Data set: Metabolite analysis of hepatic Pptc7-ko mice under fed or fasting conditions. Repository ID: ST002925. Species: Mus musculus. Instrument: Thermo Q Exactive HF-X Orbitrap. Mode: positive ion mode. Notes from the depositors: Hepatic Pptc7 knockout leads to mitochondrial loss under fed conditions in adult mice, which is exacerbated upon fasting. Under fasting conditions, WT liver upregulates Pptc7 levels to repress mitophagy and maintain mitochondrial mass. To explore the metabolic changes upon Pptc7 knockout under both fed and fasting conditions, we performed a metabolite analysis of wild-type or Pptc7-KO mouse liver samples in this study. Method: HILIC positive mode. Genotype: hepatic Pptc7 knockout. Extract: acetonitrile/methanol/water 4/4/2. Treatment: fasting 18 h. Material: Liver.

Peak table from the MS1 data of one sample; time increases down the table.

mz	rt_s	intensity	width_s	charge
706.5364	449	1.5e6	3	1
240.9751	449	8.5e5	10	-
120.9663	449	6.9e5	21	-
100.1124	449	5.4e5	3	-
206.0271	449	5.2e5	11	-
323.0394	449	5.1e5	8	-
297.9906	449	4.7e5	8	-
728.5212	449	4.4e5	4	-
387.2500	449	4.3e5	4	-
202.9938	449	3.8e5	11	-
183.0612	449	3.5e5	38	-
460.3779	449	3.4e5	2	-
835.5306	449	3.2e5	8	-
282.9486	449	3.2e5	7	-
140.9855	449	3.1e5	8	-
190.1257	449	3.1e6	12	-
281.9515	449	1.6e6	10	-
225.0291	449	7.5e5	20	-
384.3102	449	4.8e5	7	-
364.0158	449	4.7e5	8	-
362.9565	449	3.0e5	8	-
420.3083	450	2.3e6	5	1
280.9536	450	7.1e5	10	-
329.0064	450	6.7e5	8	-
586.8328	450	4.0e5	5	2
453.1666	450	3.9e5	9	-
357.9875	450	3.7e5	5	-
297.9255	450	3.6e5	8	-
416.2761	450	3.4e5	5	-
404.9924	450	3.3e5	7	-
782.9736	450	3.3e5	6	-
204.0872	450	3.2e5	15	-
322.9783	450	3.1e5	10	-
444.3079	450	3.0e5	4	-
812.5426	451	2.6e6	8	1
685.4345	451	1.8e6	17	1
344.9839	451	1.8e6	10	1
606.3689	451	1.1e6	10	2
808.5133	451	1.0e6	8	1
363.9544	451	8.8e5	8	-
304.0075	451	8.5e5	10	-
701.4089	451	7.2e5	7	1
834.5256	451	6.2e5	8	-
608.8462	451	6.2e5	10	-
784.5131	451	5.5e5	7	1
379.9933	451	4.2e5	9	-
240.1014	451	3.8e5	8	-
278.9550	451	3.6e5	10	-
502.9731	451	3.3e5	7	-
726.4610	451	3.0e5	9	1
262.9811	451	3.1e6	11	-
247.0035	451	1.4e6	11	1
418.2920	451	7.8e5	6	1
180.9781	451	7.5e5	13	-
426.9866	451	5.8e5	7	-
382.2943	451	5.6e5	10	1
420.9697	451	5.4e5	9	-
263.0310	451	5.0e5	13	-
170.1285	451	4.1e5	12	-
437.1927	451	4.1e5	20	-
191.1291	451	3.5e5	14	-
338.9669	451	3.4e5	8	-
411.0092	451	2.8e5	8	-
589.3109	451	2.8e5	5	2
144.9819	452	7.0e5	25	-
116.0707	452	4.5e5	5	-
392.2773	453	2.6e6	7	-
386.3258	453	1.3e6	9	1
266.1237	453	4.4e5	4	-
398.2408	453	4.3e5	19	1
609.3483	453	4.1e5	11	2
627.5335	453	3.5e5	8	-
811.6663	454	3.2e5	10	1
124.0869	454	6.1e5	19	-
390.2606	454	5.6e5	10	-
202.9689	455	8.4e5	21	-
115.1231	455	3.6e5	20	-
356.2788	455	3.7e5	10	-
628.3816	456	1.5e6	16	2
633.3370	456	1.2e6	11	2
630.8595	456	1.0e6	15	2
611.3240	456	6.6e5	10	2
638.8463	456	4.1e5	4	-
641.3241	456	3.3e5	8	-
788.5432	456	2.9e5	6	-
366.2620	457	1.2e6	9	1
227.0765	457	1.2e6	3	-
358.2945	457	6.3e5	13	1
481.2245	457	4.6e5	2	-
152.0564	457	3.7e5	6	-
100.0872	457	4.0e5	11	-
342.2632	459	3.5e6	10	1
703.5736	459	2.9e6	9	1
725.5556	459	6.1e5	11	-
155.1176	459	4.9e5	4	-
364.2451	459	3.4e5	6	-
247.1661	460	8.4e5	24	-
285.0010	460	5.2e5	8	-
233.9957	460	4.3e5	8	-
284.0033	460	3.1e5	9	-
190.0447	460	2.2e6	8	1
250.0532	460	1.0e6	8	1
351.0331	460	8.3e5	6	-
179.0350	460	3.2e5	9	-
231.0212	461	2.4e6	9	1
164.9922	461	1.8e6	7	-
275.0472	461	1.4e6	6	1
143.1177	461	6.6e5	8	-
196.1441	461	5.4e5	6	-
310.0566	461	4.9e5	6	-
246.9952	461	4.3e5	8	-
266.0307	462	2.2e6	9	-
472.3415	462	1.1e6	3	1
545.4074	462	6.8e5	5	1
357.0500	462	6.1e5	6	-
335.0556	462	5.3e5	6	-
291.0295	462	5.0e5	10	-
433.0361	462	4.7e5	6	-
236.1753	462	4.0e5	20	-
225.0043	462	3.8e5	9	-
572.4263	462	3.2e5	5	-
473.2639	462	1.8e6	25	1
650.3948	462	1.7e6	17	2
307.0071	462	1.2e6	11	-
652.8723	462	1.1e6	15	2
313.0239	462	1.0e6	10	-
470.3235	462	9.3e5	3	1
655.8517	462	7.3e5	15	2
474.3568	462	4.1e5	3	-
660.8592	462	3.4e5	17	-
663.3376	462	3.1e5	10	-
454.3884	463	1.4e6	3	1
111.0918	463	1.3e6	4	-
389.0098	463	5.6e5	12	-
241.0491	463	3.1e5	36	-
107.9670	464	1.2e6	33	-
148.9932	464	8.9e5	32	-
440.3725	464	3.0e5	3	-
268.9979	464	3.0e6	20	1
104.1073	464	2.1e6	14	-
452.3728	464	1.3e6	3	1
655.3500	464	1.2e6	15	-
450.3580	464	8.6e5	5	1
284.9718	464	7.4e5	20	-
468.3080	464	6.9e5	3	-
189.9696	464	3.4e5	21	-
678.3660	464	3.4e5	9	2
530.3424	465	1.1e6	3	1
389.2652	465	1.0e6	3	-
464.3131	465	6.7e5	3	-
351.0009	465	5.4e5	6	-
524.3249	465	4.7e5	3	-
271.9724	465	4.0e5	19	-
677.3631	466	1.7e6	7	2
699.8778	466	8.1e5	5	2
302.1453	466	5.1e5	5	-
112.0507	466	2.1e6	5	-
244.0924	466	1.7e6	5	1
387.2499	466	1.6e6	2	1
674.8854	466	1.3e6	12	2
266.0742	466	1.2e6	6	1
444.3081	466	1.0e6	4	1
528.3265	466	9.6e5	3	-
462.2970	466	7.9e5	2	1
363.1617	466	7.6e5	20	1
685.3500	466	5.6e5	6	1
374.9945	466	5.5e5	9	-
256.2994	466	4.7e5	43	-
682.8725	466	4.1e5	11	-
117.0547	466	3.9e5	4	-
599.5475	466	3.6e5	3	-
522.3093	466	3.3e5	3	-
192.9442	466	2.8e5	30	-
412.3414	467	3.4e6	3	1
414.3571	467	2.6e6	3	1
166.0721	467	2.4e6	7	1
188.0540	467	1.9e6	8	1
292.9914	467	6.4e5	9	-
224.1251	467	5.0e5	7	-
504.3259	467	3.8e5	3	-
399.8176	467	3.2e5	3	-
526.2919	468	2.4e6	3	1
217.0056	468	1.0e6	7	-
416.2760	468	8.6e5	3	1
323.0019	468	7.8e5	6	-
799.6670	468	6.2e5	3	1
410.3256	468	5.2e5	3	-
361.2346	468	5.1e5	3	-
438.2971	468	4.8e5	7	-
363.2497	468	3.9e5	3	-
436.2819	468	3.7e5	4	-
400.8588	468	3.7e5	3	-
398.8398	468	2.9e5	3	-
833.6481	468	2.8e5	3	-
219.9802	468	2.8e5	6	-
672.4078	468	3.3e6	8	2
418.2918	468	2.9e6	3	1
384.3102	468	2.2e6	4	1
811.6670	468	1.8e6	3	1
502.2918	468	1.6e6	4	1
787.6672	468	1.4e6	3	1
697.4002	468	1.2e6	11	-
717.4378	468	1.1e6	5	-
835.6643	468	1.1e6	3	1
785.6514	468	1.0e6	3	1
329.0188	468	6.8e5	6	-
495.4148	468	6.2e5	4	1
801.6819	468	4.4e5	3	-
726.8987	468	4.3e5	12	-
359.2186	468	3.7e5	2	-
809.6496	468	3.6e5	3	-
826.4990	468	3.4e5	6	-
606.8702	468	3.4e5	6	-
717.9391	468	3.2e5	7	-
247.0161	469	8.1e5	6	-
236.0375	469	6.7e5	9	-
248.2111	469	6.6e5	3	2
318.2997	469	4.4e5	46	-
524.2740	469	2.9e5	5	-
104.1072	470	2.5e6	5	-
150.9766	470	1.6e6	7	-
314.2319	470	1.4e6	4	1
844.5236	470	6.1e5	4	-
704.8853	470	5.7e5	10	2
212.9914	470	4.6e5	3	-
358.2067	470	4.5e5	5	-
408.3082	470	4.3e5	3	-
408.2502	470	4.3e5	3	-
102.0916	470	3.5e5	10	-
194.1649	470	3.5e5	10	-
333.2029	470	3.4e5	3	-
568.3391	470	2.9e6	5	1
176.0292	470	2.4e6	7	-
696.8986	470	1.7e6	12	1
252.0151	470	9.4e5	8	-
402.2325	470	9.0e5	5	-
165.0552	470	7.6e5	5	-
590.3205	470	7.3e5	4	1
118.1225	470	6.4e5	2	-
168.1493	470	5.9e5	13	-
759.6340	470	5.0e5	2	-
139.1228	470	4.4e5	53	-
856.5799	470	3.8e5	5	1
256.1035	470	3.0e5	6	-
313.2368	470	2.8e5	2	-
442.3520	471	2.5e6	3	1
480.3079	471	2.0e6	3	1
566.3210	471	1.1e6	5	-
731.6048	471	9.2e5	3	1
172.1693	471	8.5e5	6	-
299.0085	471	7.2e5	9	-
504.3056	471	6.6e5	3	-
410.2660	471	4.7e5	2	-
199.1802	471	4.5e5	5	-
123.9407	471	3.4e5	32	-
748.9118	471	3.3e5	6	-
335.2188	471	2.9e5	2	-
307.0246	471	2.9e5	6	-
390.2607	471	2.4e6	3	1
356.2789	471	2.2e6	4	1
407.1880	471	7.4e5	12	1
113.1075	471	3.6e5	30	-
538.3863	471	3.1e5	5	-
478.2923	472	1.1e6	4	1
79.9902	472	8.0e5	35	-
85.0765	472	3.2e5	5	-
358.2945	472	3.4e6	6	1
440.3365	472	1.3e6	5	1
225.2069	472	4.1e5	30	-
152.1068	472	3.1e5	8	-
118.1227	473	3.2e6	7	1
725.5558	473	2.9e6	3	1
699.3763	473	2.2e6	4	2
719.4130	473	1.1e6	13	-
476.2744	473	1.0e6	4	1
701.5581	473	9.8e5	3	1
214.0740	473	9.3e5	6	-
689.5578	473	7.6e5	3	1
633.3369	473	4.7e5	5	2
729.3767	473	4.4e5	6	-
354.2632	473	3.9e5	4	-
562.3258	473	2.9e5	4	-
414.3208	474	1.8e6	4	1
438.3206	474	1.0e6	6	1
146.1173	474	9.1e5	5	-
510.3549	474	7.6e5	6	1
185.9595	474	5.2e5	6	-
707.3626	474	3.6e5	14	-
287.9921	474	3.2e5	6	-
236.0559	474	2.8e5	5	-
542.3210	474	3.3e6	7	1
203.0148	474	1.8e6	6	-
234.1518	474	1.5e6	5	1
364.2451	474	1.4e6	4	1
416.3364	474	1.2e6	4	1
719.9147	474	3.6e5	14	-
218.9888	474	3.3e5	4	-
185.1646	475	3.0e6	6	1
361.2729	475	9.1e5	4	1
600.3248	475	6.9e5	4	1
481.3994	475	4.7e5	4	-
226.0926	475	4.1e5	3	-
100.0872	475	3.3e5	11	-
285.0177	475	3.2e5	6	-
448.2639	475	2.8e5	2	-
105.9959	475	2.8e5	11	-
621.3027	475	2.8e5	4	-
241.2031	475	7.3e5	5	2
594.3068	475	5.8e5	4	-
603.2958	475	4.1e5	5	-
578.3290	475	3.0e5	4	-
721.3895	476	2.1e6	7	2
765.4154	476	1.3e6	5	2
191.0400	476	1.1e6	15	-
494.3235	476	1.1e6	5	1
534.2945	476	1.0e6	5	1
169.9855	476	7.9e5	15	-
434.3116	476	4.4e5	14	-
211.0120	476	3.9e5	33	-
729.8779	476	3.6e5	9	2
228.0215	476	3.6e5	11	-
140.0680	476	3.4e5	15	-
268.9979	477	3.6e6	9	1
568.3392	477	3.0e6	3	1
743.4023	477	1.9e6	7	2
738.4470	477	1.9e6	13	2
718.9117	477	1.2e6	14	-
344.9839	477	1.1e6	7	-
247.0035	477	9.9e5	7	-
330.2631	477	8.1e5	3	-
655.3501	477	7.8e5	7	1
590.3206	477	7.4e5	3	1
284.9718	477	7.1e5	9	-
351.0008	477	6.3e5	9	-
751.3894	477	4.7e5	8	2
329.0064	477	4.1e5	7	-
281.9516	477	3.7e5	8	-
420.9699	477	3.4e5	6	-
339.0169	477	2.8e5	11	-
90.0918	477	3.6e6	6	1
566.3208	477	1.1e6	4	1
165.1054	477	8.4e5	4	-
148.0788	477	4.1e5	5	-
72.0813	477	3.8e5	8	-
262.9811	478	2.3e6	9	-
99.0920	478	8.9e5	7	-
340.2475	478	6.3e5	5	1
304.0074	478	5.5e5	9	-
787.4282	478	5.2e5	5	2
503.2641	478	3.9e5	4	3
206.0271	478	3.9e5	10	-
517.9402	478	3.8e5	4	3
426.9869	478	3.4e5	5	-
433.0038	478	2.9e5	5	-
328.2475	478	2.8e5	7	-
740.9245	479	1.2e6	12	2
229.1907	479	6.5e5	7	-
482.3601	479	4.0e5	4	-
398.2407	479	3.3e5	12	-
532.6157	479	3.3e5	3	3
244.9537	479	2.8e5	5	-
338.2297	479	1.1e6	3	1
451.2141	479	6.5e5	12	-
495.2404	479	3.6e5	8	-
389.3085	480	4.2e5	5	-
88.0874	480	4.0e5	5	-
708.5107	480	3.6e5	4	1
514.6364	480	2.9e5	4	3
384.2737	480	3.4e6	4	1
80.9483	480	1.9e6	10	-
124.0869	480	1.3e6	4	-
464.3365	480	1.2e6	5	1
470.3834	480	1.1e6	3	1
762.9376	480	1.0e6	9	2
174.1486	480	5.8e5	6	-
382.2579	480	4.8e5	5	-
263.1748	480	4.0e5	5	-
216.9808	480	2.9e5	9	-
529.3120	480	2.8e5	6	3
760.4599	481	1.9e6	8	2
462.3205	481	1.4e6	3	1
144.1017	481	1.3e6	9	-
121.9744	481	9.2e5	9	-
466.3524	481	8.2e5	4	1
361.2750	481	7.5e5	6	1
82.9454	481	6.8e5	9	-
446.2587	481	5.6e5	8	-
96.9221	481	5.4e5	9	-
198.8618	481	3.9e5	8	-
196.8648	481	3.9e5	8	-
214.9423	481	3.5e5	8	-
69.0453	481	3.0e5	8	-
123.9714	481	2.9e5	11	-
468.3680	482	1.1e6	4	1
490.2849	482	5.4e5	8	1
149.1071	482	3.6e5	8	-
438.3207	483	3.2e6	3	1
314.1803	483	2.9e6	5	1
302.2320	483	1.5e6	4	1
297.1538	483	1.3e6	5	1
